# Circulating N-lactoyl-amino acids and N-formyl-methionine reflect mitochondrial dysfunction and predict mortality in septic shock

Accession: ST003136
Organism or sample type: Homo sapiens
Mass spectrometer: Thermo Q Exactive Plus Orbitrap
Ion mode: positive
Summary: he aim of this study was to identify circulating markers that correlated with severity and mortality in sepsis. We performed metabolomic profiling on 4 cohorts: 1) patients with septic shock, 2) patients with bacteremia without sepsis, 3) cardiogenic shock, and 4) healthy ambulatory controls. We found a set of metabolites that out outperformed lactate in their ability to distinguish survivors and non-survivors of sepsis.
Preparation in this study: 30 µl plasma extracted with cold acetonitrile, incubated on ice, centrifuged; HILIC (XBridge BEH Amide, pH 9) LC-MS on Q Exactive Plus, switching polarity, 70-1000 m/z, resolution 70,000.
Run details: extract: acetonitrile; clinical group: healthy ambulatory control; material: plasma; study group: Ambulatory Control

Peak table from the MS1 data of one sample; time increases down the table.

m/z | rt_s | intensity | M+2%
721.560 | 293 | 1.3e5 | -
99.067 | 293 | 1.3e5 | -
732.551 | 293 | 1.3e5 | -
159.113 | 293 | 1.1e5 | -
743.543 | 293 | 7.0e4 | -
681.034 | 293 | 6.9e4 | -
283.082 | 293 | 6.9e4 | -
868.556 | 293 | 5.8e4 | -
758.568 | 293 | 5.4e4 | -
115.050 | 293 | 5.2e4 | -
328.067 | 293 | 4.7e4 | -
159.064 | 293 | 4.2e4 | -
545.530 | 293 | 3.9e4 | -
275.014 | 293 | 3.7e4 | -
87.046 | 293 | 3.6e4 | -
120.011 | 293 | 3.5e4 | -
145.061 | 293 | 3.4e4 | -
555.092 | 293 | 3.2e4 | -
773.077 | 295 | 9.3e5 | 31
218.092 | 295 | 5.5e5 | -
171.076 | 295 | 5.3e5 | -
108.011 | 295 | 5.3e5 | -
104.082 | 295 | 4.3e5 | -
167.048 | 295 | 3.9e5 | -
131.081 | 295 | 3.8e5 | -
130.050 | 295 | 3.3e5 | -
127.021 | 295 | 3.1e5 | -
143.049 | 295 | 2.9e5 | -
648.063 | 295 | 2.8e5 | -
501.066 | 295 | 2.1e5 | -
534.039 | 295 | 2.1e5 | -
158.081 | 295 | 1.8e5 | -
376.051 | 295 | 1.7e5 | -
765.141 | 295 | 1.2e5 | -
187.071 | 295 | 1.1e5 | -
626.080 | 295 | 1.1e5 | -
253.032 | 295 | 8.4e4 | -
120.102 | 295 | 7.3e4 | -
608.535 | 295 | 5.8e4 | -
188.128 | 295 | 5.1e4 | -
97.076 | 295 | 3.7e4 | -
251.036 | 296 | 9.5e5 | -
545.029 | 296 | 3.4e5 | -
254.161 | 296 | 2.2e5 | -
259.086 | 296 | 1.6e5 | -
127.019 | 296 | 1.5e5 | -
145.133 | 296 | 7.0e4 | -
245.124 | 296 | 6.2e4 | -
89.035 | 296 | 5.5e4 | -
172.097 | 296 | 4.5e4 | -
133.097 | 296 | 4.0e4 | -
146.092 | 296 | 3.9e4 | -
76.039 | 296 | 3.8e4 | -
114.055 | 297 | 7.4e5 | -
420.015 | 297 | 6.2e5 | -
86.060 | 297 | 4.7e5 | -
322.156 | 297 | 3.8e5 | -
316.136 | 297 | 3.6e5 | -
381.105 | 297 | 3.2e5 | -
170.042 | 297 | 2.9e5 | -
199.001 | 297 | 2.7e5 | -
132.066 | 297 | 2.7e5 | -
567.012 | 297 | 2.6e5 | -
295.000 | 297 | 2.6e5 | -
300.174 | 297 | 2.5e5 | -
294.154 | 297 | 2.3e5 | -
163.978 | 297 | 1.9e5 | -
397.080 | 297 | 1.7e5 | -
588.993 | 297 | 1.5e5 | -
172.080 | 297 | 1.4e5 | -
839.023 | 297 | 1.1e5 | -
279.084 | 297 | 1.0e5 | -
714.007 | 297 | 9.4e4 | -
375.098 | 297 | 7.6e4 | -
136.062 | 297 | 3.8e4 | -
205.121 | 298 | 7.8e5 | -
185.960 | 298 | 4.2e5 | -
208.140 | 298 | 3.9e5 | -
441.996 | 298 | 3.1e5 | -
463.979 | 298 | 2.7e5 | -
174.112 | 298 | 2.1e5 | -
100.112 | 298 | 1.9e5 | -
332.956 | 298 | 1.5e5 | -
610.975 | 298 | 1.5e5 | -
210.160 | 298 | 1.3e5 | -
244.111 | 298 | 1.3e5 | -
86.032 | 298 | 1.2e5 | -
180.102 | 298 | 9.1e4 | -
206.136 | 299 | 6.3e5 | -
316.982 | 299 | 5.2e5 | -
146.081 | 299 | 4.3e5 | -
104.992 | 299 | 4.2e5 | -
167.031 | 299 | 3.4e5 | -
410.064 | 299 | 2.9e5 | -
242.079 | 299 | 1.6e5 | -
221.076 | 299 | 1.4e5 | -
200.997 | 299 | 1.1e5 | -
188.176 | 299 | 9.6e4 | -
154.026 | 301 | 4.9e5 | -
252.115 | 301 | 3.7e5 | -
246.095 | 301 | 3.1e5 | -
286.119 | 301 | 2.1e5 | -
230.152 | 301 | 1.3e5 | -
273.130 | 301 | 1.2e5 | -
95.060 | 301 | 1.2e5 | -
225.207 | 301 | 5.9e4 | -
72.044 | 301 | 4.2e4 | -
141.066 | 302 | 9.6e5 | -
116.079 | 302 | 8.2e5 | -
197.090 | 302 | 5.4e5 | -
251.136 | 302 | 2.6e5 | -
167.074 | 302 | 2.2e5 | -
432.045 | 302 | 2.2e5 | -
241.085 | 302 | 1.9e5 | -
501.198 | 302 | 1.8e5 | -
98.060 | 302 | 1.4e5 | -
419.103 | 302 | 1.4e5 | -
231.134 | 303 | 9.2e5 | -
140.068 | 303 | 5.7e5 | -
208.094 | 303 | 4.0e5 | -
212.103 | 303 | 2.5e5 | -
414.093 | 303 | 2.5e5 | -
204.030 | 303 | 2.4e5 | -
217.056 | 303 | 2.3e5 | -
263.067 | 303 | 2.3e5 | -
430.161 | 303 | 2.2e5 | -
228.010 | 303 | 1.6e5 | -
71.062 | 303 | 1.1e5 | -
196.069 | 303 | 1.0e5 | -
71.073 | 303 | 1.0e5 | -
330.098 | 303 | 1.0e5 | -
128.107 | 303 | 9.5e4 | -
94.065 | 303 | 9.2e4 | -
315.087 | 303 | 7.0e4 | -
199.069 | 304 | 4.5e5 | -
157.097 | 304 | 4.2e5 | -
288.155 | 304 | 3.5e5 | -
176.128 | 304 | 3.2e5 | -
115.392 | 304 | 3.0e5 | -
116.756 | 304 | 3.0e5 | -
102.055 | 304 | 2.9e5 | -
211.069 | 304 | 2.9e5 | -
158.092 | 304 | 2.4e5 | -
388.132 | 304 | 1.3e5 | -
289.071 | 304 | 1.2e5 | -
174.124 | 304 | 1.1e5 | -
136.037 | 304 | 1.0e5 | -
403.142 | 305 | 7.2e5 | -
391.101 | 305 | 7.0e5 | -
182.048 | 305 | 5.1e5 | -
398.033 | 305 | 4.2e5 | -
359.124 | 305 | 3.8e5 | -
396.126 | 305 | 3.6e5 | -
249.096 | 305 | 3.2e5 | -
227.083 | 305 | 3.2e5 | -
273.019 | 305 | 2.3e5 | -
251.036 | 305 | 2.2e5 | -
394.152 | 305 | 2.1e5 | -
359.135 | 305 | 2.0e5 | -
390.105 | 305 | 1.9e5 | -
288.086 | 305 | 1.6e5 | -
572.235 | 305 | 1.1e5 | -
265.116 | 305 | 1.0e5 | -
177.087 | 305 | 1.0e5 | -
195.121 | 305 | 7.6e4 | -
76.039 | 305 | 4.8e4 | -
158.067 | 306 | 9.7e5 | -
118.122 | 306 | 6.2e5 | -
648.335 | 306 | 4.6e5 | -
261.088 | 306 | 4.0e5 | -
86.096 | 306 | 4.0e5 | -
221.063 | 306 | 3.0e5 | -
218.092 | 306 | 2.5e5 | -
241.129 | 306 | 1.8e5 | -
294.155 | 306 | 1.7e5 | -
169.058 | 306 | 1.6e5 | -
98.035 | 306 | 1.4e5 | -
402.146 | 306 | 1.4e5 | -
234.125 | 306 | 6.9e4 | -
626.353 | 307 | 3.4e5 | -
243.095 | 307 | 2.3e5 | -
150.077 | 307 | 2.0e5 | -
147.047 | 309 | 8.8e5 | -
89.042 | 309 | 8.2e5 | -
164.074 | 309 | 6.2e5 | -
165.055 | 309 | 5.9e5 | -
204.087 | 309 | 4.3e5 | -
240.095 | 309 | 2.9e5 | -
218.113 | 309 | 1.9e5 | -
210.078 | 309 | 1.9e5 | -
201.087 | 309 | 1.8e5 | -
221.113 | 309 | 1.4e5 | -
247.060 | 309 | 1.4e5 | -
288.040 | 309 | 1.0e5 | -
227.944 | 309 | 9.6e4 | -
254.066 | 309 | 8.8e4 | -
96.922 | 309 | 7.4e4 | -
193.099 | 309 | 6.7e4 | -
96.044 | 309 | 6.4e4 | -
246.063 | 309 | 4.4e4 | -
132.102 | 310 | 9.6e5 | -
174.087 | 310 | 9.4e5 | -
213.123 | 310 | 8.3e5 | -
188.128 | 310 | 7.8e5 | -
136.076 | 310 | 7.7e5 | -
203.063 | 310 | 4.9e5 | -
317.056 | 310 | 4.8e5 | -
209.081 | 310 | 3.7e5 | -
239.106 | 310 | 3.2e5 | -
183.084 | 310 | 3.0e5 | -
197.053 | 310 | 2.9e5 | -
245.150 | 310 | 2.8e5 | -
205.097 | 310 | 2.7e5 | -
123.044 | 310 | 2.3e5 | -
133.032 | 310 | 2.0e5 | -
85.040 | 310 | 1.8e5 | -
175.071 | 310 | 1.8e5 | -
185.103 | 310 | 1.7e5 | -
415.132 | 310 | 1.4e5 | -
392.166 | 310 | 1.3e5 | -
209.092 | 310 | 1.1e5 | -
224.043 | 310 | 1.0e5 | -
123.055 | 310 | 9.4e4 | -
115.050 | 310 | 9.4e4 | -
206.122 | 310 | 9.2e4 | -
174.957 | 310 | 8.6e4 | -
398.187 | 310 | 8.6e4 | -
224.113 | 310 | 7.0e4 | -
99.044 | 310 | 7.0e4 | -
112.050 | 310 | 6.3e4 | -
133.097 | 310 | 6.2e4 | -
291.640 | 310 | 6.0e4 | -
134.045 | 310 | 5.7e4 | -
92.037 | 310 | 5.0e4 | -
279.159 | 310 | 4.9e4 | -
201.484 | 310 | 4.2e4 | -
145.050 | 311 | 7.3e5 | -
151.070 | 311 | 6.9e5 | -
150.058 | 311 | 5.8e5 | -
166.086 | 311 | 4.7e5 | -
168.096 | 311 | 4.6e5 | -
102.045 | 311 | 4.2e5 | -
203.114 | 311 | 3.9e5 | -
127.039 | 311 | 3.9e5 | -
130.050 | 311 | 3.8e5 | -
97.028 | 311 | 3.6e5 | -
111.055 | 311 | 3.5e5 | -
133.059 | 311 | 3.3e5 | -
169.080 | 311 | 3.1e5 | -
163.060 | 311 | 3.0e5 | -
209.059 | 311 | 2.6e5 | -
144.065 | 311 | 2.3e5 | -
120.081 | 311 | 2.3e5 | -
238.074 | 311 | 1.8e5 | -
337.142 | 311 | 1.5e5 | -
109.029 | 311 | 1.3e5 | -
371.125 | 311 | 1.3e5 | -
203.069 | 311 | 1.2e5 | -
365.105 | 311 | 1.2e5 | -
246.145 | 311 | 1.2e5 | -
115.049 | 311 | 1.1e5 | -
119.049 | 311 | 1.0e5 | -
217.118 | 311 | 1.0e5 | -
178.071 | 311 | 9.9e4 | -
184.133 | 311 | 9.6e4 | -
86.050 | 311 | 9.1e4 | -
386.146 | 311 | 8.8e4 | -
141.041 | 311 | 8.6e4 | -
203.152 | 311 | 8.6e4 | -
340.113 | 311 | 8.5e4 | -
334.093 | 311 | 8.5e4 | -
89.035 | 311 | 8.1e4 | -
408.180 | 311 | 7.8e4 | -
227.102 | 311 | 6.2e4 | -
100.039 | 311 | 5.8e4 | -
758.568 | 311 | 5.7e4 | -
399.126 | 311 | 4.5e4 | -
279.102 | 311 | 4.4e4 | -
162.076 | 312 | 5.3e5 | -
247.092 | 312 | 3.9e5 | -
174.112 | 312 | 3.5e5 | -
452.737 | 312 | 2.4e5 | -
463.157 | 312 | 1.9e5 | -
188.071 | 312 | 1.8e5 | -
116.084 | 312 | 1.8e5 | -
339.038 | 312 | 1.6e5 | -
281.164 | 312 | 1.5e5 | -
458.202 | 312 | 1.5e5 | -
160.060 | 312 | 1.5e5 | -
188.092 | 312 | 1.3e5 | -
196.082 | 312 | 1.2e5 | -
150.086 | 312 | 1.0e5 | -
525.121 | 312 | 9.6e4 | -
519.101 | 312 | 6.3e4 | -
214.118 | 312 | 6.3e4 | -
409.112 | 312 | 6.0e4 | -
101.035 | 312 | 5.9e4 | -
346.009 | 312 | 5.7e4 | -
136.062 | 312 | 5.1e4 | -
210.730 | 312 | 4.6e4 | -
73.047 | 312 | 3.3e4 | -
120.066 | 313 | 6.2e5 | -
80.049 | 313 | 6.1e5 | -
194.118 | 313 | 5.5e5 | -
277.089 | 313 | 4.4e5 | -
285.116 | 313 | 2.8e5 | -
86.060 | 313 | 2.7e5 | -
74.060 | 313 | 2.5e5 | -
421.151 | 313 | 2.2e5 | -
203.066 | 313 | 1.8e5 | -
474.719 | 313 | 1.8e5 | -
209.087 | 313 | 1.6e5 | -
144.982 | 313 | 1.5e5 | -
105.068 | 313 | 1.4e5 | -
302.094 | 313 | 1.4e5 | -
541.083 | 313 | 1.1e5 | -
88.039 | 313 | 1.1e5 | -
246.170 | 313 | 9.1e4 | -
547.103 | 313 | 8.9e4 | -
162.022 | 313 | 8.7e4 | -
111.020 | 313 | 8.3e4 | -
261.011 | 313 | 7.7e4 | -
267.031 | 313 | 7.6e4 | -
254.088 | 313 | 6.9e4 | -
203.071 | 313 | 5.9e4 | -
361.020 | 313 | 5.5e4 | -
146.980 | 313 | 5.4e4 | -
87.046 | 313 | 4.9e4 | -
291.087 | 313 | 4.8e4 | -
425.124 | 313 | 4.7e4 | -
201.031 | 314 | 9.9e5 | -
80.948 | 314 | 6.7e5 | -
142.086 | 314 | 4.4e5 | -
259.005 | 314 | 3.6e5 | -
82.945 | 314 | 2.8e5 | -
190.107 | 314 | 2.4e5 | -
179.049 | 314 | 2.4e5 | -
138.053 | 314 | 2.2e5 | -
195.074 | 314 | 1.8e5 | -
386.124 | 314 | 1.3e5 | -
208.089 | 314 | 1.3e5 | -
146.092 | 314 | 8.4e4 | -
97.040 | 314 | 7.1e4 | -
306.030 | 314 | 7.1e4 | -
457.161 | 314 | 5.5e4 | -
199.181 | 314 | 5.4e4 | -
82.065 | 314 | 4.6e4 | -
346.131 | 314 | 4.0e4 | -
329.005 | 314 | 3.7e4 | -
263.074 | 316 | 9.9e5 | -
343.063 | 316 | 7.7e5 | -
268.052 | 316 | 3.7e5 | -
372.136 | 316 | 3.0e5 | -
307.026 | 316 | 2.9e5 | -
366.116 | 316 | 2.8e5 | -
313.046 | 316 | 2.8e5 | -
291.106 | 316 | 2.0e5 | -
81.045 | 316 | 1.8e5 | -
202.069 | 316 | 1.5e5 | -
321.081 | 316 | 1.3e5 | -
224.095 | 316 | 1.3e5 | -
289.071 | 316 | 1.3e5 | -
189.123 | 316 | 1.0e5 | -
210.073 | 316 | 8.3e4 | -
312.050 | 316 | 7.2e4 | -
261.077 | 316 | 6.6e4 | -
315.087 | 316 | 4.9e4 | -
205.086 | 316 | 4.4e4 | -
127.050 | 317 | 9.1e5 | -
212.999 | 317 | 7.5e5 | -
418.157 | 317 | 4.9e5 | -
205.118 | 317 | 3.4e5 | -
344.134 | 317 | 3.3e5 | -
350.154 | 317 | 3.3e5 | -
191.103 | 317 | 2.4e5 | -
413.141 | 317 | 2.0e5 | -
271.092 | 317 | 1.4e5 | -
175.119 | 317 | 1.3e5 | -
104.992 | 317 | 9.0e4 | -
265.105 | 317 | 8.2e4 | -
243.134 | 317 | 8.1e4 | -
170.092 | 317 | 7.6e4 | -
110.060 | 317 | 6.4e4 | -
73.076 | 317 | 5.9e4 | -
227.139 | 317 | 5.4e4 | -
697.077 | 317 | 4.7e4 | -
217.107 | 317 | 4.3e4 | -
191.018 | 318 | 7.1e5 | -
334.139 | 318 | 4.4e5 | -
147.076 | 318 | 3.9e5 | -
156.077 | 318 | 3.8e5 | -
176.092 | 318 | 2.5e5 | -
359.046 | 318 | 2.5e5 | -
215.139 | 318 | 2.1e5 | -
164.092 | 318 | 1.9e5 | -
110.071 | 318 | 1.7e5 | -
194.102 | 318 | 1.6e5 | -
245.161 | 318 | 1.3e5 | -
147.113 | 318 | 1.2e5 | -
355.093 | 318 | 1.0e5 | -
